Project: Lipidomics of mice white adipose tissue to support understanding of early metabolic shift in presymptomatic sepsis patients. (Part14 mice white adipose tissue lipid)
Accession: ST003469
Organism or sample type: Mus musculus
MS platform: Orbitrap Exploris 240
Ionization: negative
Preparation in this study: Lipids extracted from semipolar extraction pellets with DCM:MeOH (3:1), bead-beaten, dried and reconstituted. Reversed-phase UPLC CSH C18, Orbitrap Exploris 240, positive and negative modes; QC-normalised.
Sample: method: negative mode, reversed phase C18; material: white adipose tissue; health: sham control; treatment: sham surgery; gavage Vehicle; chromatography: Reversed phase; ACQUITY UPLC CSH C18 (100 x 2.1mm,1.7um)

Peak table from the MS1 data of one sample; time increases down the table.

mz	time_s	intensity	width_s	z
219.845	32	1.2e6	11	-
221.842	32	7.3e5	11	-
255.822	32	5.9e5	3	-
257.819	32	5.7e5	3	-
259.816	32	2.3e5	3	-
339.916	32	1.7e5	3	-
209.834	33	5.7e5	3	-
216.822	33	5.6e5	3	-
278.828	33	3.1e5	3	-
221.889	33	2.2e5	4	-
219.892	33	2.1e5	4	-
280.825	33	1.8e5	3	-
228.846	34	9.6e5	3	-
242.898	34	8.5e5	3	-
230.843	34	6.0e5	3	-
244.895	34	5.4e5	3	-
265.904	34	4.7e5	3	-
206.855	34	4.4e5	3	-
247.810	34	3.0e5	3	-
267.901	34	1.6e5	2	-
360.239	35	1.6e5	3	-
760.215	36	1.8e5	3	-
341.049	36	2.3e5	10	-
204.974	36	1.8e5	9	-
291.885	38	7.4e5	5	-
293.882	38	5.1e5	5	1
301.914	38	4.5e5	5	1
282.989	38	4.2e5	6	-
329.859	38	3.0e5	5	-
337.890	38	2.7e5	4	-
327.862	38	2.7e5	5	-
300.999	38	2.4e5	5	-
339.887	38	1.8e5	5	-
339.955	38	7.3e5	5	1
288.936	38	4.3e5	24	-
342.992	38	2.7e5	4	1
461.977	38	2.2e5	3	1
479.030	38	1.9e5	4	-
431.985	38	1.9e5	5	-
497.954	38	1.9e5	4	-
388.909	38	1.8e5	3	-
369.897	38	1.8e5	5	-
403.031	38	1.8e5	4	-
331.856	38	1.7e5	3	-
375.932	39	1.2e6	5	1
289.906	39	1.2e6	5	1
301.931	39	1.1e6	5	1
384.000	39	1.1e6	3	1
365.903	39	1.0e6	5	1
459.998	39	7.3e5	3	1
282.009	39	6.8e5	5	-
535.996	39	6.2e5	5	1
283.006	39	4.9e5	5	1
228.960	39	4.8e5	6	-
230.958	39	3.7e5	5	-
224.027	39	3.5e5	5	-
225.008	39	3.4e5	5	-
254.937	39	2.6e5	5	-
421.956	39	2.5e5	4	-
241.039	39	2.5e5	4	-
349.916	39	2.3e5	5	-
219.060	39	2.2e5	6	-
255.945	39	2.2e5	5	-
325.017	39	2.1e5	5	-
242.176	39	1.9e5	5	-
355.047	39	1.8e5	3	-
373.935	39	1.7e5	5	-
387.000	39	1.7e5	4	-
293.899	39	1.7e5	5	-
265.973	39	1.6e5	5	-
385.961	40	4.7e5	5	1
319.080	40	2.1e5	5	-
610.015	40	2.2e5	5	1
302.961	43	9.8e5	4	1
210.950	43	7.0e5	8	-
439.922	43	5.2e5	3	-
441.919	43	4.9e5	3	-
232.764	43	2.9e5	6	-
401.950	43	2.6e5	3	1
407.940	43	2.2e5	3	-
426.951	43	1.8e5	3	-
234.761	43	1.8e5	40	-
300.963	43	1.3e6	5	-
684.034	43	4.1e5	3	1
433.006	43	2.0e5	4	-
411.979	43	1.7e5	3	-
520.268	44	6.4e5	3	-
323.969	44	4.4e5	5	-
371.041	44	3.7e5	6	-
374.244	44	3.7e5	3	-
267.002	44	3.1e5	4	-
267.096	44	1.8e5	3	-
210.884	44	1.6e5	6	-
574.038	45	1.2e6	3	1
298.047	45	1.2e6	3	-
538.061	45	1.2e6	3	-
299.044	45	9.1e5	3	-
209.155	45	7.8e5	3	-
540.059	45	7.4e5	3	-
253.144	45	6.4e5	2	-
